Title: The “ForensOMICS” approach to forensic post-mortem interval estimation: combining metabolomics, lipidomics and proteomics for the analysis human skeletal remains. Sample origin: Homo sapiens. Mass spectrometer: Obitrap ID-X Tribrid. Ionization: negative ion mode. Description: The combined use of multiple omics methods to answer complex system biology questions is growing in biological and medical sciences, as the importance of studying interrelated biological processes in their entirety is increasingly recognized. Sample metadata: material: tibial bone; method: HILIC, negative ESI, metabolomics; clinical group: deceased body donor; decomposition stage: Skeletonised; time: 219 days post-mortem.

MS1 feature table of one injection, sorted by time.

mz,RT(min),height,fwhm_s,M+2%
810.625,10.63,5.7e4,6,-
648.636,10.63,2.9e4,6,-
767.693,10.63,2.7e4,6,-
713.639,10.64,9.9e4,5,-
764.637,10.64,4.2e4,5,-
1002.822,10.65,5.2e4,6,-
794.617,10.65,3.4e4,5,-
934.734,10.66,9.2e4,5,60
377.242,10.66,3.6e4,24,-
811.628,10.66,3.5e4,3,-
766.576,10.67,1.2e5,102,-
866.741,10.67,1.1e5,5,17
898.758,10.67,9.9e4,5,24
856.713,10.67,8.7e4,5,42
973.662,10.67,5.9e4,67,-
714.641,10.67,4.5e4,7,-
770.685,10.68,8.4e4,4,-
738.659,10.68,7.7e4,5,-
757.663,10.68,4.9e4,9,-
728.631,10.69,5.9e4,5,-
846.704,10.69,5.4e4,5,-
760.656,10.69,4.8e4,5,45
717.565,10.69,3.1e4,43,-
824.732,10.70,1.0e5,9,18
845.700,10.70,5.8e4,6,-
833.562,10.70,5.7e4,47,-
814.703,10.70,4.2e4,10,71
432.863,10.72,2.8e4,33,-
725.639,10.73,5.3e4,7,-
1175.835,10.73,3.1e4,7,-
557.539,10.74,4.8e4,5,-
755.737,10.74,2.7e4,4,-
713.639,10.78,6.9e4,6,-
902.574,10.78,4.0e4,45,-
810.625,10.78,3.9e4,6,-
811.719,10.78,3.8e4,6,-
764.637,10.78,3.6e4,4,-
801.691,10.78,3.2e4,5,-
958.643,10.78,3.1e4,29,-
777.590,10.79,3.9e4,44,-
913.604,10.80,1.1e5,97,-
810.716,10.80,7.0e4,5,-
800.687,10.80,5.3e4,5,-
792.607,10.81,6.8e4,60,-
757.544,10.81,4.7e4,47,-
798.507,10.81,4.4e4,44,-
832.563,10.82,1.4e5,69,-
826.703,10.82,1.3e5,5,-
920.597,10.82,9.6e4,145,-
972.659,10.82,7.7e4,93,-
710.626,10.82,6.5e4,5,-
879.552,10.82,4.6e4,45,-
925.702,10.82,3.8e4,7,-
841.540,10.82,3.1e4,6,-
1027.687,10.82,3.0e4,10,-
736.679,10.83,3.8e4,5,-
726.650,10.83,3.4e4,4,-
827.693,10.85,1.2e5,8,-
828.695,10.85,1.0e5,6,-
935.732,10.85,5.9e4,6,-
721.611,10.85,3.3e4,9,-
946.612,10.85,2.9e4,31,-
849.669,10.86,5.9e4,6,-
1016.836,10.86,5.1e4,5,-
1053.797,10.86,2.8e4,13,-
819.741,10.88,3.1e4,5,-
744.661,10.89,3.6e4,5,-
951.725,10.89,3.5e4,9,-
710.588,10.89,2.8e4,7,-
713.679,10.90,8.4e4,9,-
710.664,10.91,6.9e4,6,-
754.689,10.91,5.9e4,5,-
729.635,10.91,2.7e4,6,-
774.672,10.92,6.8e4,5,42
838.746,10.92,5.4e4,9,-
684.573,10.92,5.2e4,5,-
700.635,10.92,3.8e4,8,-
1079.832,10.92,3.4e4,10,-
952.727,10.92,2.9e4,9,-
1026.687,10.92,2.7e4,24,-
784.699,10.93,9.9e4,6,18
854.742,10.93,3.8e4,8,-
680.653,10.93,3.6e4,6,-
635.632,10.95,4.6e4,5,-
1189.852,10.95,2.8e4,6,-
712.635,10.96,9.8e4,5,36
739.655,10.97,3.4e4,4,-
731.596,11.00,1.0e5,4,-
814.703,11.00,9.5e4,4,38
750.695,11.00,6.1e4,4,-
855.557,11.00,5.8e4,68,-
954.649,11.01,1.6e5,120,-
824.731,11.01,1.1e5,5,24
866.589,11.01,1.0e5,95,-
782.570,11.01,4.3e4,27,-
1129.829,11.01,3.1e4,13,-
840.717,11.04,4.1e4,5,-
850.746,11.05,5.0e4,6,-
778.592,11.05,3.0e4,52,-
545.528,11.06,1.2e5,5,-
579.535,11.06,5.4e4,8,35
606.556,11.06,2.7e4,5,-
740.666,11.07,3.7e4,3,-
611.502,11.08,4.7e4,6,-
794.721,11.09,5.2e4,6,-
784.693,11.09,3.3e4,7,-
815.674,11.10,1.6e5,6,17
701.679,11.10,6.0e4,7,-
507.512,11.10,4.3e4,5,-
924.716,11.11,2.8e4,7,-
633.591,11.12,7.7e4,5,-
785.696,11.12,3.0e4,8,-
675.663,11.12,2.9e4,6,-
702.682,11.13,3.1e4,9,-
724.680,11.14,8.4e4,5,-
758.677,11.14,6.8e4,5,38
714.651,11.14,4.8e4,5,-
856.559,11.14,4.5e4,84,-
741.670,11.14,2.9e4,11,-
768.705,11.15,1.1e5,5,-
955.648,11.17,1.3e5,114,-
798.715,11.17,3.6e4,7,-
533.528,11.23,4.3e4,12,-
828.710,11.24,3.3e4,6,-
738.695,11.28,3.6e4,5,-
865.586,11.32,1.3e5,107,-
919.597,11.32,1.3e5,145,-
956.647,11.32,8.9e4,111,-
377.242,11.33,3.0e4,28,-
822.610,11.35,1.2e5,109,-
899.628,11.35,3.6e4,21,-
993.635,11.35,2.9e4,19,-
846.752,11.35,2.8e4,6,-
846.706,11.37,9.8e4,5,-
791.633,11.37,5.6e4,5,61
896.581,11.37,4.3e4,10,-
783.682,11.37,4.0e4,7,-
876.611,11.37,3.3e4,11,-
782.721,11.38,5.8e4,6,-
867.588,11.38,4.7e4,97,-
741.710,11.39,1.2e5,11,17
772.692,11.39,3.5e4,5,-
812.731,11.39,3.3e4,6,-
823.615,11.41,1.1e5,97,-
1133.892,11.41,2.7e4,6,-
689.679,11.42,9.9e4,7,-
786.708,11.42,4.7e4,5,29
767.725,11.42,4.0e4,11,-
796.737,11.43,6.4e4,5,-
1045.701,11.43,4.4e4,56,-
750.695,11.44,2.9e4,6,-
712.604,11.46,3.6e4,5,-
925.644,11.47,3.3e4,21,-
887.840,11.49,3.4e4,6,-
791.605,11.49,1.2e5,27,-
845.633,11.49,5.1e4,40,-
1035.676,11.49,3.7e4,8,-
1046.700,11.51,3.2e4,65,-
933.573,11.52,2.8e4,87,-
593.549,11.53,4.7e4,6,-
1034.675,11.53,3.5e4,72,-
547.544,11.54,1.4e5,6,-
1044.698,11.54,6.4e4,38,-
793.608,11.54,3.3e4,24,-
822.750,11.54,2.8e4,6,-
901.635,11.54,2.8e4,37,-
849.746,11.55,1.0e5,6,-
760.614,11.55,3.3e4,37,-
935.730,11.57,3.5e4,7,-
895.751,11.57,2.7e4,4,-
857.557,11.58,3.5e4,40,-
377.243,11.58,3.1e4,13,-
851.751,11.58,2.9e4,7,-
759.612,11.59,5.8e4,17,-
755.726,11.59,4.8e4,8,-
904.601,11.60,4.1e4,39,-
796.737,11.62,1.2e5,5,-
752.711,11.62,5.9e4,5,-
617.596,11.62,4.2e4,5,-
946.611,11.62,2.9e4,16,-
729.710,11.63,6.9e4,6,-
786.708,11.63,6.5e4,6,52
742.682,11.63,3.5e4,5,-
835.651,11.63,3.3e4,110,-
901.855,11.67,2.7e4,5,-
944.621,11.69,5.5e4,84,-
992.638,11.69,3.6e4,19,-
836.768,11.69,2.9e4,9,-
957.645,11.70,4.4e4,47,-
561.559,11.71,6.3e4,5,-
1029.810,11.71,2.7e4,3,-
570.842,11.72,3.8e4,56,-
562.563,11.74,2.7e4,6,-
729.580,11.75,3.4e4,4,-
997.683,11.84,5.9e4,82,-
1087.748,11.84,3.5e4,65,-
837.728,11.84,3.4e4,6,-
800.724,11.84,3.1e4,5,-
606.322,11.85,5.9e4,276,-
810.753,11.85,3.6e4,4,-
